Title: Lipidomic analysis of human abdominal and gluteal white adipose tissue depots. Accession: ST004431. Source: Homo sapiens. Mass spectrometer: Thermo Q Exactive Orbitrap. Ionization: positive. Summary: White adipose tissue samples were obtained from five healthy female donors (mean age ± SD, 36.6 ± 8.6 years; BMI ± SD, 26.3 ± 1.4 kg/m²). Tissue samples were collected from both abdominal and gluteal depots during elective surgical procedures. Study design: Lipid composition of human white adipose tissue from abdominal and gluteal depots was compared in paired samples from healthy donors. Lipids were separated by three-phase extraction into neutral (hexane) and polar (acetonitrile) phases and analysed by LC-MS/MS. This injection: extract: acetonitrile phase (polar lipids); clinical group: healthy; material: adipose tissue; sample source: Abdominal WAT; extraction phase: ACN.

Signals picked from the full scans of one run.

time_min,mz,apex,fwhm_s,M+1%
4.01,443.3533,2.2e5,19,-
4.01,353.3426,9.1e4,24,-
4.01,584.4548,8.3e4,13,-
4.06,369.3849,1.6e5,19,-
4.06,457.3515,1.2e5,16,-
4.06,755.5337,8.0e4,35,-
4.06,425.3672,5.9e4,62,-
4.06,261.1120,4.9e4,19,-
4.10,532.3181,6.1e5,8,-
4.10,286.2299,3.3e5,13,-
4.10,269.2271,2.1e5,11,-
4.10,733.5202,1.3e5,16,67
4.10,650.4412,9.8e4,16,-
4.10,435.3707,9.8e4,27,-
4.10,496.4051,7.4e4,13,-
4.10,401.1758,4.8e4,29,-
4.15,298.3475,2.9e5,115,20
4.15,711.5073,2.0e5,16,82
4.15,355.3693,7.2e4,11,-
4.15,586.5422,5.1e4,70,-
4.19,428.3750,2.8e5,8,-
4.19,391.3429,2.7e5,21,-
4.19,689.4945,2.5e5,16,76
4.19,440.3151,1.9e5,16,-
4.19,341.3060,1.9e5,35,-
4.19,389.5894,6.2e4,30,-
4.19,317.1157,6.1e4,64,-
4.19,384.3482,5.2e4,35,-
4.24,667.4811,3.2e5,19,84
4.24,749.4007,2.4e5,11,-
4.24,518.3707,1.6e5,13,-
4.24,351.1002,1.3e5,123,-
4.24,523.3260,1.1e5,19,-
4.24,336.1296,4.9e4,59,-
4.28,645.4679,3.7e5,30,71
4.28,370.3691,4.8e4,35,-
4.28,443.8332,4.6e4,13,-
4.28,255.1962,4.1e4,27,-
4.32,537.1515,5.5e5,8,-
4.32,376.3196,4.8e5,11,-
4.32,326.3064,4.7e5,11,-
4.32,354.3376,4.3e5,11,-
4.32,336.3270,2.0e5,11,-
4.32,399.3955,1.7e5,11,-
4.32,270.3163,9.4e4,94,-
4.32,385.3797,8.4e4,30,-
4.32,280.8910,5.7e4,51,-
4.32,494.8312,5.3e4,27,-
4.32,626.5384,5.1e4,19,-
4.32,291.1956,4.0e4,46,-
4.37,623.4546,4.1e5,27,66
4.37,353.3062,1.2e5,13,-
4.37,346.8810,7.5e4,123,-
4.37,545.4624,5.2e4,56,-
4.37,573.8516,5.2e4,19,-
4.41,537.2735,5.8e5,16,-
4.41,601.4417,4.6e5,22,79
4.41,802.5235,1.7e5,11,-
4.41,427.3902,1.0e5,40,-
4.41,287.1494,6.1e4,59,-
4.41,578.0810,6.0e4,21,-
4.41,365.3459,5.4e4,11,-
4.46,579.4284,4.7e5,43,63
4.46,256.2643,2.7e5,19,-
4.46,423.4323,1.8e5,11,-
4.46,385.1549,4.9e4,62,-
4.50,557.4151,5.2e5,24,66
4.50,308.2804,4.6e4,22,-
4.55,306.8524,1.9e5,504,-
4.55,282.2799,1.3e5,43,-
4.55,491.1132,5.6e4,29,-
4.60,535.4020,4.6e5,24,62
4.60,546.3546,2.9e5,16,28
4.60,434.3209,1.4e5,11,-
4.60,585.4779,5.8e4,14,-
4.60,358.1515,4.5e4,30,-
4.64,513.3890,4.6e5,19,53
4.64,270.2799,2.8e5,19,-
4.64,458.4216,2.6e5,11,-
4.64,390.3227,9.6e4,344,-
4.64,398.3275,8.8e4,11,-
4.64,261.0933,4.1e4,22,-
4.69,491.3756,3.8e5,32,52
4.69,364.3430,3.7e5,16,-
4.69,347.3165,2.4e5,11,-
4.69,400.3798,1.4e5,22,-
4.69,412.4162,7.8e4,16,-
4.69,964.7171,6.9e4,13,-
4.69,257.1374,5.1e4,75,-
4.73,1146.6978,2.5e5,8,-
4.73,259.1698,2.0e5,13,-
4.73,352.2468,1.5e5,371,-
4.73,368.2208,8.0e4,96,-
4.73,353.3426,5.4e4,16,-
4.73,384.3481,5.2e4,16,-
4.77,363.2936,3.2e5,126,30
4.77,392.2656,3.0e5,203,-
4.77,469.3632,2.2e5,35,59
4.77,516.3920,1.1e5,99,-
4.77,581.4007,1.1e5,11,-
4.77,920.6899,9.5e4,40,-
4.77,544.4232,8.4e4,21,-
4.77,410.8572,6.3e4,32,-
4.77,257.1003,4.9e4,30,-
4.82,303.2902,2.5e5,11,-
4.82,447.3490,1.8e5,37,-
4.82,876.6643,1.4e5,21,-
4.82,325.2724,1.0e5,59,-
4.82,592.7559,7.5e4,16,-
4.82,306.2433,5.7e4,72,-
4.82,270.2150,4.7e4,19,-
4.86,428.3297,3.6e5,13,-
4.86,409.3117,3.4e5,16,-
4.86,410.3189,2.8e5,13,-
4.86,385.2357,9.0e4,96,-
4.91,832.6378,1.6e5,24,44
4.91,548.3949,1.4e5,45,108
4.91,577.7462,1.1e5,40,92
4.91,835.5872,9.3e4,40,-
4.91,560.8734,7.3e4,123,-
4.91,317.1159,5.5e4,21,-
4.95,788.6111,1.6e5,35,-
4.95,356.2799,1.2e5,48,-
4.95,813.5753,1.0e5,48,104
4.95,510.4377,1.0e5,24,-
4.95,427.6002,5.7e4,37,-
4.95,337.2169,5.7e4,48,-
4.95,391.3426,5.6e4,11,-
4.95,674.4136,5.5e4,34,-
5.00,807.4789,6.2e5,8,-
5.00,802.5233,6.0e5,8,-
5.00,830.5548,2.0e5,11,-
5.00,533.7198,1.9e5,32,87
5.00,792.0639,1.7e5,53,-
5.00,363.2530,9.6e4,59,-
5.00,563.0707,9.1e4,70,137
5.00,399.3591,7.2e4,13,-
5.00,476.3079,6.8e4,94,-
5.00,641.3978,6.0e4,35,-
5.00,304.1552,5.9e4,72,-
5.04,792.5650,7.3e4,35,-
5.04,466.4119,6.9e4,72,-
5.09,340.3946,5.2e5,48,27
5.09,769.5487,3.2e5,53,84
5.09,431.3850,1.9e5,40,-
5.09,408.3099,1.9e5,64,-
5.09,744.5852,1.8e5,24,-
5.09,519.0443,1.6e5,56,119
5.09,389.5892,8.1e4,32,-
5.09,391.8303,7.0e4,112,-
5.09,259.1331,5.9e4,21,-
5.13,747.5358,4.9e5,48,72
5.13,458.4217,3.9e5,21,28
5.13,504.3694,2.6e5,16,60
5.13,700.5587,2.0e5,21,-
5.13,447.2235,1.4e5,24,-
5.13,338.3428,6.9e4,13,-
5.13,268.1996,5.7e4,24,-
5.17,444.4423,2.4e5,27,-
5.17,464.2139,7.8e4,11,-
5.17,682.5991,6.9e4,19,-
5.22,656.5317,1.7e5,21,-
5.22,510.3943,1.5e5,13,-
5.22,678.4742,6.6e4,13,-
5.26,379.2359,3.1e5,27,-
5.26,317.3058,1.1e5,77,-
5.26,515.2112,8.1e4,26,-
5.26,336.1295,7.3e4,37,-
5.26,654.5687,6.6e4,85,-
5.31,299.2224,5.3e4,21,-
5.35,565.4058,6.4e5,16,-
5.35,371.1022,5.2e5,11,-
5.35,515.3360,4.0e5,11,-
5.35,546.4018,3.0e5,13,-
5.35,564.3965,1.9e5,11,-
5.35,612.5054,1.8e5,16,-
5.35,322.1863,7.9e4,214,-
5.35,395.3895,6.6e4,21,-
5.35,412.4161,6.5e4,19,-
5.35,257.1373,5.4e4,21,-
5.39,481.8748,2.3e5,21,60
5.39,488.3595,7.5e4,104,-
5.44,483.3454,3.6e5,11,-
5.44,568.4790,1.7e5,19,-
5.44,778.9183,1.4e5,11,-
5.44,341.2331,6.2e4,29,-
5.48,568.4281,4.0e5,11,-
5.48,566.4105,3.0e5,27,-
5.48,503.8883,2.5e5,48,79
5.48,1168.8543,8.3e4,27,-
5.53,524.4534,1.8e5,19,-
5.53,798.2651,1.3e5,11,72
5.53,1124.8272,1.3e5,37,66
5.53,641.3980,9.3e4,67,-
5.53,513.8901,6.3e4,19,-
5.53,279.1808,6.3e4,245,-
5.57,1080.8012,1.3e5,58,72
5.57,413.2386,1.0e5,82,-
5.57,375.3477,9.2e4,34,-
5.57,624.8489,8.6e4,42,-
5.57,773.4859,8.4e4,80,-
5.62,803.5452,6.3e5,32,47
5.62,454.2938,4.0e5,80,29
5.62,450.3589,2.3e5,96,-
5.62,270.2151,5.7e4,19,-
5.66,458.4217,3.1e5,16,-
5.66,480.4274,1.8e5,16,-
5.66,261.1492,1.5e5,21,-
5.66,328.0823,7.3e4,24,-
5.66,363.2533,6.9e4,40,-
5.66,373.9008,6.5e4,96,-
5.70,790.5609,6.4e5,13,53
5.70,357.1479,6.2e5,13,17
5.70,259.1548,5.6e5,342,-
5.70,788.5450,4.9e5,21,41
5.70,840.6578,4.9e5,11,-
5.70,371.1636,4.6e5,13,-
5.70,266.1733,3.5e5,13,-
5.70,300.8961,3.1e5,347,-
5.70,379.2361,2.9e5,8,-
5.70,343.1324,2.9e5,13,-
5.70,992.7476,2.6e5,40,59
5.70,425.1355,2.0e5,19,-
5.70,385.1792,1.9e5,16,-
5.70,1036.7749,1.9e5,42,53
5.70,391.2588,1.7e5,19,-
5.70,310.3112,1.5e5,11,-
5.70,439.1516,1.5e5,16,-
5.70,814.5605,1.4e5,27,-
5.70,474.3802,1.4e5,115,-
5.70,460.3648,1.3e5,160,-
5.70,365.2784,1.3e5,16,-
5.70,493.1235,1.1e5,42,-
5.70,411.1200,1.0e5,29,-
5.70,817.5772,1.0e5,77,-
5.70,507.3677,9.6e4,21,-
5.70,494.8307,9.5e4,280,-
5.70,354.8954,7.9e4,224,-
5.70,507.1393,7.5e4,48,-
5.70,584.3814,6.3e4,32,-
5.75,774.4915,6.4e5,27,44
5.75,554.4795,5.5e5,13,38
5.75,688.5004,2.1e5,21,-
5.75,749.4003,2.0e5,21,57
5.75,693.4570,2.0e5,11,-
5.75,659.2888,1.5e5,21,-
5.75,363.2289,1.4e5,232,-
5.75,426.8427,1.0e5,290,-
5.75,311.9298,1.0e5,298,-
5.75,405.3011,9.3e4,35,-
5.75,412.8542,7.1e4,216,-
5.79,259.1910,4.6e5,11,-
5.79,402.3587,3.4e5,13,-
5.79,767.3894,2.9e5,83,50
5.79,948.7215,2.8e5,45,52
5.79,783.5762,2.2e5,27,-
5.79,436.4005,1.8e5,19,-
5.84,461.3646,4.7e5,51,42
5.84,640.3947,2.1e5,382,-
5.84,561.3651,8.0e4,328,-
5.84,287.1493,6.5e4,43,-
5.84,469.3942,6.5e4,35,-
5.88,904.6954,3.7e5,42,46
5.88,412.3066,2.4e5,19,-
5.88,823.6050,2.4e5,11,-
5.88,521.3796,2.2e5,13,-
5.88,510.3929,2.2e5,11,-
5.88,336.3268,1.4e5,16,-
5.88,519.3603,1.3e5,38,-
5.88,448.3370,1.2e5,11,-
5.88,427.2660,9.7e4,266,-
5.88,601.4408,6.5e4,38,-
5.92,860.6689,4.0e5,48,52
5.92,829.6186,2.4e5,21,56
5.92,298.3112,2.2e5,13,-
5.92,392.3743,1.1e5,51,-
5.92,490.3466,9.1e4,32,-
5.92,571.4620,7.7e4,230,-
5.92,506.3691,7.0e4,32,-
5.92,427.2824,6.4e4,32,-
5.97,824.6634,1.9e5,24,57
5.97,482.2889,1.7e5,54,-
6.01,463.3795,2.7e5,16,-
6.01,397.3200,1.6e5,11,-
6.01,419.3323,9.7e4,14,-
6.01,372.1019,7.4e4,19,-
6.01,584.3824,6.4e4,40,-
6.06,478.1794,6.4e5,14,43
6.06,816.6426,4.5e5,45,49
6.06,505.3651,3.0e5,46,-
6.06,439.8171,7.2e4,77,-
6.11,481.2854,4.2e5,43,-
6.11,374.0640,7.1e4,208,-
6.11,558.4028,5.4e4,22,-
6.15,772.6164,4.4e5,48,47
6.15,324.2177,1.4e5,368,-
6.15,601.9427,5.4e4,22,-
6.20,538.1463,3.2e5,22,40
6.20,640.8962,2.0e5,320,-
6.20,497.2595,1.3e5,38,-
6.20,521.1201,1.1e5,16,-
6.20,461.8305,7.4e4,24,-
6.20,317.1158,6.9e4,56,-
6.20,306.2433,5.7e4,16,-
6.20,291.1955,5.1e4,139,-
6.20,479.2633,4.9e4,11,-
6.24,728.5899,4.2e5,43,41
6.24,355.0707,2.5e5,11,-
6.24,400.1824,1.1e5,238,-
6.24,337.2358,5.2e4,24,-
6.28,454.4631,7.0e4,27,-
6.28,437.4365,6.2e4,24,-
6.28,356.3896,5.8e4,51,-
6.33,376.3152,5.0e5,13,59
6.33,707.5951,3.8e5,13,-
6.33,684.5637,3.7e5,43,42
6.33,751.6214,2.3e5,21,-
6.38,457.2727,4.6e5,51,31
6.38,726.4342,1.3e5,35,-
6.38,372.0669,6.8e4,194,-
6.38,546.4379,6.5e4,38,-
6.38,427.8478,5.7e4,141,-
6.42,801.5542,4.7e5,8,-
6.42,731.3895,2.9e5,48,35
6.42,829.5853,2.5e5,8,-
6.42,747.3637,1.0e5,46,-
6.42,307.8576,8.0e4,333,-
6.42,342.3008,5.0e4,37,-
6.46,640.5372,3.4e5,43,34
6.46,804.5031,1.3e5,80,-
6.46,772.4766,1.0e5,13,62
6.46,743.5028,8.3e4,62,-
6.46,293.1747,5.7e4,109,-
6.46,579.8094,4.4e4,35,-
6.51,696.4358,6.0e5,13,38
6.51,716.4027,5.1e5,16,60
6.51,741.4941,5.1e5,21,-
6.51,409.3114,4.2e5,11,-
6.51,695.4278,4.1e5,11,-
6.51,744.4453,4.0e5,38,42
6.51,711.4473,3.6e5,16,-
6.51,694.4199,2.0e5,16,-
6.51,732.3771,1.5e5,11,74
6.51,739.4784,1.3e5,11,-
6.51,507.1395,6.4e4,175,-
6.55,639.3660,5.4e5,11,-
6.55,319.2272,2.0e5,16,-
6.55,386.4002,1.3e5,35,-
6.55,324.3269,1.3e5,62,-
6.55,260.1580,6.1e4,101,-
6.55,292.8643,5.3e4,24,-
6.55,326.2334,5.1e4,53,-
6.55,341.2696,4.9e4,35,-
6.60,596.5112,3.1e5,46,37
6.60,774.5668,2.7e5,32,48
6.60,557.3470,6.1e4,13,-
6.60,308.2804,5.3e4,43,-
6.64,427.6002,7.5e4,155,-
6.69,467.3513,2.6e5,11,-
6.69,427.3585,2.4e5,11,-
6.69,796.5503,5.8e4,13,-
6.69,284.9109,4.8e4,24,-
6.73,490.4030,3.9e5,19,24
6.73,552.4850,3.4e5,45,35
6.73,818.5928,1.4e5,27,57
6.73,447.3843,1.2e5,11,-
6.73,495.8912,1.1e5,50,58
6.73,499.3058,8.4e4,77,-
6.73,641.3983,7.2e4,122,-
6.73,556.4225,6.7e4,27,-
6.73,482.8564,4.5e4,16,-
6.77,919.5469,5.8e5,8,-
6.77,897.5649,4.4e5,8,-
6.77,800.5825,1.2e5,117,-
6.82,409.3114,5.4e5,11,27
6.82,478.3907,3.9e5,61,32
6.82,399.3482,7.4e4,53,-
6.82,770.8534,5.3e4,19,-
6.82,420.2980,5.1e4,24,-
6.86,471.2887,1.4e5,50,39
6.86,798.5665,1.0e5,64,62
6.86,410.8574,1.0e5,242,-
6.86,572.8482,9.7e4,264,-
6.86,407.3359,4.9e4,32,-
6.91,360.3248,6.0e5,11,-
6.91,508.4588,3.2e5,45,29
6.91,379.9176,1.9e5,285,-
6.91,358.8549,1.2e5,344,-
6.91,573.8514,1.0e5,264,-
6.91,532.8834,5.1e4,40,-
6.95,518.4065,1.3e5,90,-
6.95,369.8887,1.0e5,282,-
7.00,502.4118,2.3e5,42,36
7.00,434.3762,1.3e5,16,-
7.00,517.9041,1.1e5,72,-
7.00,372.1369,1.1e5,368,-
7.00,287.1495,5.5e4,82,-
7.00,295.2128,5.3e4,48,-
7.00,426.3954,5.1e4,24,-
7.00,589.8389,5.1e4,69,-
